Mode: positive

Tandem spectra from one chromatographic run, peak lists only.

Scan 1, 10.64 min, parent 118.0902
mz,intensity
76.9356,4
85.9363,11
98.9861,5
98.9968,2
108.0376,5
116.0392,7
118.0875,100

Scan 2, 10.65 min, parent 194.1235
mz,intensity
91.0551,10
105.0686,34
107.0484,100
133.0638,25
135.0453,83
135.0811,13
136.0450,13
140.9471,18
146.9323,9
164.9828,9
167.9712,9
169.9590,9
177.0728,9
177.9926,10

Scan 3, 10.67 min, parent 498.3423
mz,intensity
133.0852,3
184.0752,4
199.1326,100
199.1701,2
200.1399,5
220.0432,2
287.1822,2
331.2116,4
331.2185,4
375.2407,9
463.2937,16
463.3289,2
489.7687,2
496.8330,3

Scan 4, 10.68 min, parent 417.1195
mz,intensity
159.0026,49
197.8832,36
199.1053,36
283.0645,54
295.0865,86
303.1394,35
313.0920,50
338.9192,44
345.0872,100
345.9597,69
385.0882,87
386.0803,43
399.0942,69
400.0952,39

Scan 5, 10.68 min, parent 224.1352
mz,intensity
91.0530,66
93.0700,100
94.0521,9
121.0642,78
121.0759,13
126.0119,9
155.9750,14
163.1506,10
165.0559,75
165.0670,14
165.0826,19
166.0591,13
166.0739,9
201.9368,9

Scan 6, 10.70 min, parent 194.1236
mz,intensity
79.0540,9
91.0537,9
105.0710,39
107.0491,60
108.0551,9
132.0840,10
133.0629,35
133.0905,10
135.0431,100
135.0705,14
136.0444,32
139.0257,17
165.9891,9
192.1362,19

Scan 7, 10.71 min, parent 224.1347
mz,intensity
91.0544,49
92.0589,7
93.0699,45
93.0814,10
118.0406,12
120.0531,11
121.0646,51
122.0290,8
123.0820,7
131.0708,7
132.9597,10
136.0525,7
165.0548,100
166.0590,24

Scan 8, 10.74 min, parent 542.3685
mz,intensity
185.9841,5
199.1338,100
200.1360,18
265.8842,6
305.9766,5
331.1967,7
331.2097,9
457.8486,6
499.1192,5
507.3018,8
507.3254,19
508.3226,24
525.3246,13
540.2837,7

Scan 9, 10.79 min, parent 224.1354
mz,intensity
91.0539,49
93.0698,21
93.0822,12
94.0720,9
107.0508,10
118.9429,8
119.0502,15
121.0631,13
121.0775,13
164.0436,9
165.0534,100
177.9620,7
198.2056,8
206.0115,8

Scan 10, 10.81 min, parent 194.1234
mz,intensity
103.0540,6
105.0704,20
107.0493,20
107.0587,11
108.0551,6
123.0277,6
125.9637,6
133.0620,14
135.0436,100
136.0454,7
138.0669,6
152.1172,6
169.9930,6
176.1085,6

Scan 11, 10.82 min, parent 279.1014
mz,intensity
121.0268,22
133.0229,21
135.9445,18
148.9851,37
149.0224,99
153.9545,21
154.9642,28
173.0517,18
176.9852,33
177.0089,18
178.9776,31
205.0160,22
219.0576,100
238.0490,51

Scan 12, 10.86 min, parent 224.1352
mz,intensity
91.0537,68
93.0703,24
93.0887,9
107.0485,8
119.0509,22
121.0643,52
163.0772,8
165.0545,100
165.1706,8
166.0593,14
172.9960,7
181.1496,8
202.0056,10
209.0503,8

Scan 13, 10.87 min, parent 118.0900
mz,intensity
76.9329,6
88.9379,6
92.9463,7
96.0324,9
102.0556,8
105.0386,9
114.9993,5
118.0884,100

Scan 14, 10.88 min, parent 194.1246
mz,intensity
105.0692,20
106.0704,8
107.0490,43
107.0584,17
133.0659,21
134.1008,7
135.0427,100
135.0566,14
136.0460,10
138.0651,6
153.9560,10
158.9765,7
165.0399,6
192.1359,14

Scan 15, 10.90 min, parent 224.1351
mz,intensity
79.0573,14
91.0544,100
93.0688,53
94.0722,15
119.0483,19
120.0514,12
121.0654,41
121.0780,14
122.0702,7
132.9572,11
135.0455,7
165.0561,72
166.0707,9
218.1172,7

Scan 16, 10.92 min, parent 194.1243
mz,intensity
81.0688,5
103.0571,5
105.0685,10
107.0490,25
110.0688,5
125.0052,5
133.0645,12
133.0975,5
135.0452,100
136.0454,8
136.0614,5
163.0576,5
176.0801,5
192.1429,13

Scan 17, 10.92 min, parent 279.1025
mz,intensity
95.0036,18
97.0637,13
135.9473,13
149.0245,71
153.0683,12
153.9553,51
157.9942,11
171.0325,13
176.9838,100
194.9966,23
201.0548,12
203.0023,12
219.0517,36
219.0607,47

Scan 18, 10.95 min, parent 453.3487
mz,intensity
141.0089,90
194.9411,82
197.1273,82
198.8936,92
235.9646,87
261.2196,85
275.9396,90
339.9204,92
343.2845,92
399.8581,97
406.1456,90
424.9521,92
429.1754,97
453.3486,100

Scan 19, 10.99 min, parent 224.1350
mz,intensity
91.0544,26
91.0663,8
92.0580,9
93.0698,40
93.0798,12
94.0417,7
103.0536,16
121.0646,57
122.0397,6
122.0676,10
134.0104,7
165.0535,100
165.0744,17
166.0573,8

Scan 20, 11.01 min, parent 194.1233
mz,intensity
77.0390,5
80.9930,5
89.0390,5
95.0494,5
97.0281,7
103.0525,5
105.0717,15
107.0484,14
128.9501,5
133.0636,22
135.0431,100
135.0811,6
138.9208,5
192.1417,8

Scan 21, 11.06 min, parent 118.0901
mz,intensity
72.9248,17
94.9419,91
107.0200,89
113.9658,60
114.0443,97
114.0573,100

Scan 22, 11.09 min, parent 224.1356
mz,intensity
79.0513,11
91.0557,48
92.0615,8
93.0687,58
93.1014,8
119.0503,18
121.0629,30
125.0017,7
155.9779,7
165.0521,100
165.0735,23
166.0592,31
166.0739,8
194.9817,8

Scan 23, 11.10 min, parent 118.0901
mz,intensity
91.0551,7
97.9880,8
102.0572,8
114.9238,2
118.0876,100

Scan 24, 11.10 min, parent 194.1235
mz,intensity
81.0330,5
89.0375,7
105.0742,21
107.0494,53
108.0503,7
133.0675,10
133.0816,6
135.0446,100
136.0722,8
138.0597,7
139.0696,9
152.8544,8
184.9605,5
194.1236,17

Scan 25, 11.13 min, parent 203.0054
mz,intensity
84.9628,28
88.9653,24
99.0775,29
116.0606,25
122.9682,23
132.9696,36
132.9969,24
136.9521,26
149.9848,100
158.0533,26
161.0116,24
176.9852,23
177.9773,45
192.0558,27

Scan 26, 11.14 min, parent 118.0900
mz,intensity
84.9388,73
88.9336,100
89.0447,73
94.9479,70
96.0084,87
103.0649,50
105.9506,60
115.9683,53

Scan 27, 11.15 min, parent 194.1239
mz,intensity
78.0446,4
79.0554,4
89.0914,4
90.0427,5
91.0537,5
105.0732,11
105.0826,4
106.0593,4
107.0475,20
133.0628,14
134.0653,4
135.0430,100
149.0459,4
178.0580,4

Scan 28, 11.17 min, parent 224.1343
mz,intensity
91.0535,34
91.0646,14
92.0565,12
93.0693,66
95.0487,17
103.0510,19
116.9690,12
120.0583,16
121.0642,50
125.9406,10
146.9603,12
165.0547,100
166.0622,34
224.1309,72

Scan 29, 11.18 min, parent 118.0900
mz,intensity
75.9305,8
91.0537,7
114.0393,6
118.0863,100

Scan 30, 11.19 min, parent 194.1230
mz,intensity
79.0445,7
79.0608,8
92.0482,8
105.0691,27
107.0505,100
133.0638,17
133.0781,8
134.0652,24
135.0426,88
135.0580,14
136.0436,10
187.9496,9
188.9246,8
194.1215,57

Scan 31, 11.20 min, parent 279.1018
mz,intensity
104.9495,11
118.9442,14
136.9530,19
149.0237,100
154.0833,12
158.9688,18
173.0497,13
176.9841,98
179.0023,17
201.0482,12
203.0029,17
219.0600,51
219.0704,15
220.0604,11

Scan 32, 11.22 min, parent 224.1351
mz,intensity
77.0433,11
79.0023,9
91.0551,37
92.9537,16
93.0698,83
95.0482,21
103.0534,26
121.0636,72
129.9987,9
149.0235,9
163.0361,10
165.0548,100
166.0580,12
216.0512,9

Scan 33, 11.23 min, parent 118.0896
mz,intensity
74.9360,97
92.0468,42
92.9493,36
96.0339,97
102.0556,78
102.1407,19
104.9806,75
105.0433,100
113.9642,64
114.1146,17
115.0125,36

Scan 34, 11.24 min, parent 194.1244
mz,intensity
78.0500,6
89.0375,13
105.0684,7
106.0767,10
107.0478,11
108.0519,8
119.9601,6
133.0605,7
135.0438,100
137.9770,7
138.0642,12
171.0264,8
175.0557,7
192.1427,7

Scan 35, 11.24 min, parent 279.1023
mz,intensity
132.9950,20
149.0234,47
153.9529,35
153.9670,20
163.9757,16
173.0506,17
176.9852,100
178.9990,20
183.0363,20
198.0030,17
203.0026,38
219.0539,57
219.1063,18
255.8827,26

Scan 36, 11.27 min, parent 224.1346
mz,intensity
90.9042,5
91.0540,21
93.0691,34
93.0775,9
105.0433,4
120.0526,5
121.0651,31
124.0195,4
131.0866,4
165.0542,100
166.0556,17
179.9790,5
186.0739,4
191.0134,4

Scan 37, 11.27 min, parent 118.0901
mz,intensity
99.9449,11
104.8536,10
118.0863,100

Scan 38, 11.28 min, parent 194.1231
mz,intensity
90.0495,10
96.0549,8
105.0716,16
107.0478,37
120.9598,6
123.0803,6
125.0034,6
133.0658,29
135.0434,100
135.0556,17
136.0471,12
138.0649,9
151.0166,6
191.0705,6

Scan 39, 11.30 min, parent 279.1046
mz,intensity
149.0223,57
154.9643,18
159.1203,17
165.9939,15
167.0261,16
171.0304,21
176.9830,100
177.0113,15
177.9805,15
183.0366,17
196.0031,17
202.9990,18
219.0594,80
238.0427,22

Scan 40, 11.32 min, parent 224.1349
mz,intensity
77.0394,10
79.0552,17
91.0539,47
92.0585,7
93.0725,29
93.0871,7
113.9609,7
119.0478,30
121.0650,12
121.0804,8
122.0668,12
165.0557,100
166.0564,31
178.9599,7

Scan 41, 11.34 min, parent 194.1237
mz,intensity
79.0567,8
105.0712,46
106.0710,14
107.0489,100
133.0648,18
134.0671,10
135.0443,71
135.0587,13
140.0671,9
143.9746,10
151.9492,10
187.9601,11
188.9246,9
194.1200,43

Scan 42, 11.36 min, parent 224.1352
mz,intensity
91.0552,41
93.0704,59
94.0714,9
103.0530,16
120.9613,11
121.0647,28
121.0861,7
135.0633,8
149.0225,42
152.9774,7
165.0553,100
165.0778,11
166.0614,11
200.9736,8

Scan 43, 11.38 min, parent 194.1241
mz,intensity
89.0394,22
105.0697,19
105.0810,7
107.0483,45
108.0582,8
126.9277,7
133.0668,29
134.0702,17
134.9708,13
135.0448,100
136.0462,15
138.0656,14
140.9544,7
180.0593,7

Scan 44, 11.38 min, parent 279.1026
mz,intensity
100.9726,19
148.9898,17
149.0243,100
150.9870,19
153.9550,31
159.9746,22
171.0354,19
176.9783,23
176.9905,41
177.9879,45
178.9743,23
194.9978,31
213.1203,14
219.0544,41

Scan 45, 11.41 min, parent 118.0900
mz,intensity
75.1057,2
92.0893,13
93.0290,14
94.0224,9
113.9609,12
118.0872,100

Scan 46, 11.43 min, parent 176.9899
mz,intensity
84.9613,18
91.0522,24
119.0397,27
123.9633,21
130.9184,25
134.9850,23
137.0402,100
141.9156,18
143.0119,27
150.9582,11
155.9664,24
162.0018,32
167.9950,26
175.0861,22

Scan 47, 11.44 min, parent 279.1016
mz,intensity
95.0068,24
136.9551,21
149.0232,95
153.9581,34
173.0502,37
176.9850,100
177.9783,26
177.9919,30
178.9825,22
178.9996,41
183.0392,41
194.9952,26
219.0513,62
236.0409,22

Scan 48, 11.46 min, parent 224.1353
mz,intensity
91.0553,92
93.0699,56
103.0535,15
119.0614,10
121.0652,46
122.0655,9
149.0220,19
165.0532,100
165.0790,22
166.0541,16
166.9964,8
168.0049,8
211.9286,8
222.1098,8

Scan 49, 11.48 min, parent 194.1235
mz,intensity
89.0383,12
90.0718,7
105.0705,22
106.0782,7
107.0495,43
107.0707,7
118.0364,7
119.0447,7
133.0643,26
134.0671,7
135.0427,100
136.0468,22
178.1029,7
194.1206,17

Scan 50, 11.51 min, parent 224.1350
mz,intensity
77.0390,8
91.0537,41
93.0695,75
95.0480,20
103.0385,8
119.0493,19
121.0631,40
129.9952,13
132.9577,12
137.0614,9
165.0561,100
166.0605,15
169.0741,9
195.0907,8

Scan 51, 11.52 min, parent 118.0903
mz,intensity
91.0507,9
97.0477,12
97.1126,9
102.0386,6
115.9633,5
118.0869,100

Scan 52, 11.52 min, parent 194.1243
mz,intensity
90.9135,9
103.0493,8
105.0713,27
106.0753,24
107.0488,84
108.0519,8
125.0000,7
133.0650,27
134.0653,7
135.0452,100
136.0453,8
152.0718,9
167.0518,9
167.9731,9

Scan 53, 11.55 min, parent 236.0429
mz,intensity
91.0551,17
103.0540,16
108.0694,15
118.9429,19
133.9732,15
149.0646,17
167.0479,15
176.9854,100
177.9851,50
189.0698,17
193.0308,35
217.0807,20
219.8683,16
231.9516,20

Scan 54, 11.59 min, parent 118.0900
mz,intensity
72.9347,9
99.9556,7
102.0572,5
105.0449,8
112.8556,2
113.9576,6
115.8364,2
118.0862,100

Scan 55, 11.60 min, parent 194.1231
mz,intensity
91.0544,28
95.0434,13
105.0717,19
107.0501,60
108.0510,27
131.9608,14
133.0684,27
133.0790,41
135.0435,100
135.0568,18
136.0512,56
138.0641,15
176.0751,26
178.0755,18

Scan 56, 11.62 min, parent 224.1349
mz,intensity
77.0417,13
91.0541,100
92.0605,12
93.0688,42
107.0497,9
119.0511,30
120.0574,9
121.0655,34
135.0366,8
165.0547,78
165.0699,13
165.0851,10
166.0581,16
177.9570,11

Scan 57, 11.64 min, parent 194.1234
mz,intensity
79.0526,8
89.0404,12
91.0536,11
107.0501,67
108.0550,8
121.0507,8
133.0649,39
134.0792,11
135.0446,100
136.0482,10
138.0649,12
140.9531,12
176.0739,8
192.1376,15

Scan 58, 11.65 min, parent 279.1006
mz,intensity
116.9619,22
136.9500,32
148.9910,30
149.0205,100
153.9540,61
171.0374,23
176.9880,94
177.9826,27
178.0051,31
201.0441,24
202.9980,24
219.0557,68
219.0734,32
220.0567,23

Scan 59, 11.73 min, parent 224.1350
mz,intensity
79.0550,15
90.9037,12
91.0545,100
103.0540,9
107.0501,16
119.0485,40
121.0646,57
121.0818,15
122.0668,10
154.1270,10
165.0573,77
178.9556,17
178.9722,10
222.1098,11

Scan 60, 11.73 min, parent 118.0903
mz,intensity
84.0817,6
118.0871,100

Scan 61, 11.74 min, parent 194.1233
mz,intensity
79.0540,9
89.0387,19
105.0714,35
107.0476,51
107.0639,12
108.0540,21
123.0412,10
132.9580,8
133.0661,31
133.0869,10
135.0441,100
165.9772,9
166.9866,9
192.1427,10

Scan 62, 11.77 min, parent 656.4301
mz,intensity
185.0989,21
303.1199,50
361.1203,27
443.2619,18
472.2605,22
472.2814,26
612.3662,22
612.4100,100
612.4435,40
612.4929,31
613.4184,21
613.4351,19
614.4229,37
638.3386,17

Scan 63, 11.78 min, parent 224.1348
mz,intensity
91.0550,51
92.0600,8
93.0705,72
95.0911,8
103.0546,14
119.0487,28
121.0651,65
163.0967,9
163.1514,9
164.0423,16
165.0558,100
165.0700,16
166.0603,18
178.1328,11

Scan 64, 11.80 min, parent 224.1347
mz,intensity
79.0533,8
90.9062,7
91.0540,13
93.0719,69
94.0766,9
119.0479,14
119.0768,10
120.0557,7
121.0638,37
149.0196,8
149.0291,6
165.0551,100
195.0866,9
222.1098,9

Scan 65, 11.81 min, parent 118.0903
mz,intensity
75.9265,91
90.9485,66
91.9014,74
95.0135,97
106.9472,100
112.9646,54
113.9609,80

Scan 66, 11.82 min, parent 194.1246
mz,intensity
93.0393,5
105.0704,11
107.0464,51
125.0051,5
133.0656,13
134.0671,6
135.0441,100
135.0669,5
136.0477,16
136.0757,5
139.0706,5
166.0838,5
170.9103,6
192.1389,16

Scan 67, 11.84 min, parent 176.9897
mz,intensity
91.0557,100
120.1497,13
124.9538,10
125.0051,20
132.9739,19
137.0402,61
138.0363,19
148.9991,22
151.0052,17
153.9332,19
154.1897,11
160.0534,21
165.9812,23
166.9925,25

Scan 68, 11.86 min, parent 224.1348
mz,intensity
91.0550,37
93.0696,41
119.0477,24
121.0668,32
155.0177,20
165.0539,100
169.0358,71
171.0159,26
195.0941,30
196.9721,27
196.9754,31
198.9889,21
209.0134,27
214.9843,32

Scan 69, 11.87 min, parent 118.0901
mz,intensity
76.4342,1
87.6204,1
96.5341,7
108.3018,2
113.9609,11
114.3321,2
118.0877,100

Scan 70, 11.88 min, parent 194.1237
mz,intensity
79.0662,8
96.0549,8
105.0696,30
107.0437,15
107.0596,10
125.0000,9
126.0548,9
132.9580,8
133.0617,17
133.0859,16
135.0458,100
136.0469,35
167.9715,12
192.1389,15

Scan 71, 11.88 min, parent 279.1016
mz,intensity
95.0031,28
148.9870,56
149.0255,67
153.0691,32
153.9514,40
173.0540,75
176.9816,27
177.9790,23
178.9992,57
183.0383,43
205.0265,28
219.0559,100
236.9625,29
255.9164,31

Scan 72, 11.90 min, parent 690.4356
mz,intensity
102.0905,5
183.0826,32
183.1063,5
184.0899,7
201.0937,100
202.0989,18
203.0967,6
245.0835,4
246.0925,5
246.1046,4
628.4166,11
629.4183,7
629.4262,6
646.4254,9

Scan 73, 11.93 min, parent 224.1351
mz,intensity
79.0548,12
84.9557,8
91.0536,37
93.0701,72
94.0709,9
120.0577,12
121.0651,53
132.9654,15
155.9768,12
165.0555,100
166.0600,14
196.9945,10
198.9756,8
210.9247,8

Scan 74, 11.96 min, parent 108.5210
mz,intensity
87.0596,25
87.0682,27
87.0810,28
96.0099,53
97.0110,100
99.9617,45
105.0386,53
106.9013,31

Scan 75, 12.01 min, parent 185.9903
mz,intensity
102.9779,22
104.1025,26
115.9682,35
116.9502,40
116.9724,83
117.0389,30
119.9752,23
133.9723,42
143.9581,22
148.9613,100
161.9686,24
166.1568,22
168.1398,25
180.0223,24

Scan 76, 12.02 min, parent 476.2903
mz,intensity
107.0833,24
210.0142,16
214.9118,17
224.8789,16
226.8896,29
276.2346,15
323.0897,14
335.2599,100
335.2744,30
336.2561,19
337.2691,22
337.9700,14
396.2571,14
442.5435,14

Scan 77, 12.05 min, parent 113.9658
mz,intensity
90.0035,100
98.0077,78
106.9487,38

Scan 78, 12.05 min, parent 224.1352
mz,intensity
91.0532,44
93.0697,54
103.0565,10
116.9727,7
121.0655,36
122.0363,7
123.0820,7
135.0419,8
149.9668,7
165.0542,100
165.0908,13
166.0650,14
167.0650,10
222.1166,7

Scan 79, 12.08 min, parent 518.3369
mz,intensity
106.0510,69
162.0680,28
178.1265,45
184.0732,80
184.0883,43
193.1902,28
261.2195,56
335.2505,100
335.2657,86
336.2976,31
369.8476,31
416.7762,33
429.2863,29
485.9546,31

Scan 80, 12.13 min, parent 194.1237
mz,intensity
89.0387,9
95.0449,9
103.0524,6
105.0693,22
106.0734,13
107.0502,50
125.0325,6
133.0661,16
134.0688,9
135.0447,100
136.0493,22
176.0577,6
176.0694,9
192.1321,6

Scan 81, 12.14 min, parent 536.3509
mz,intensity
104.1068,17
125.0000,18
184.0737,92
184.0873,19
185.0766,12
230.9262,7
335.2625,9
518.3201,100
519.3124,6
519.3284,25
520.3410,12
534.3162,12
534.3421,6
536.3447,7

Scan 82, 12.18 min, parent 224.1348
mz,intensity
91.0542,48
91.0613,22
92.0631,21
93.0682,59
105.0457,12
120.0575,15
121.0684,26
165.0545,100
165.0675,16
165.0757,14
177.9538,28
179.9709,9
201.9776,10
224.1335,78

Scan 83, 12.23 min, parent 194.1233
mz,intensity
80.0548,7
105.0672,9
106.0877,7
107.0466,25
108.0550,12
109.0726,6
111.9856,6
122.0312,6
123.0565,7
133.0631,12
135.0438,100
136.0489,12
140.9598,6
194.1233,18

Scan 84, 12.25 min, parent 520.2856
mz,intensity
95.0882,14
106.0518,26
143.0292,21
184.0767,25
201.0941,19
261.2176,87
287.0627,16
303.8620,15
317.2475,25
335.2544,100
336.2701,20
415.2372,17
416.2357,16
476.3346,88

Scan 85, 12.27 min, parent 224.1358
mz,intensity
91.0535,83
92.0573,23
93.0693,71
103.0542,16
120.0490,11
121.0651,57
122.0312,11
141.0689,10
153.9540,10
154.9852,10
165.0559,100
166.0564,18
200.9715,10
201.9754,11

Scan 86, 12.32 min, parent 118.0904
mz,intensity
83.0839,10
92.9463,7
105.0151,9
105.0402,17
110.9673,4
111.9840,2
113.9609,9
115.9633,7
116.0029,9
118.0865,100

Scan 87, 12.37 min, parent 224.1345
mz,intensity
81.0288,13
91.0543,60
93.0685,59
116.9720,16
119.0529,41
121.0654,68
148.9601,20
155.9735,46
164.9651,14
165.0531,100
166.0580,39
177.9557,29
177.9682,13
200.9705,27

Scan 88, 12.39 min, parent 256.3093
mz,intensity
113.9674,21
115.9635,32
135.9650,21
138.0543,21
144.1727,100
159.9772,25
172.9931,25
174.9909,27
176.9872,45
193.0541,25
228.8940,27
249.9108,35
251.9131,30
252.9025,37

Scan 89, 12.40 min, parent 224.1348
mz,intensity
91.0545,54
92.0553,10
93.0697,63
107.0485,8
119.0531,8
120.0691,8
121.0657,27
132.9545,8
149.0231,47
163.0409,13
165.0550,100
183.0169,9
200.9819,16
204.9910,12

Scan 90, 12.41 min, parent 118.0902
mz,intensity
96.0084,100
96.8758,24
103.0338,44
106.0152,100
115.9600,85

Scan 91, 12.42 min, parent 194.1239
mz,intensity
79.0526,7
102.9514,8
103.0524,9
105.0699,59
107.0485,37
121.9653,7
132.9598,8
133.0640,7
133.0834,8
135.0438,100
148.9618,7
190.0519,8
192.1373,19
192.2000,8
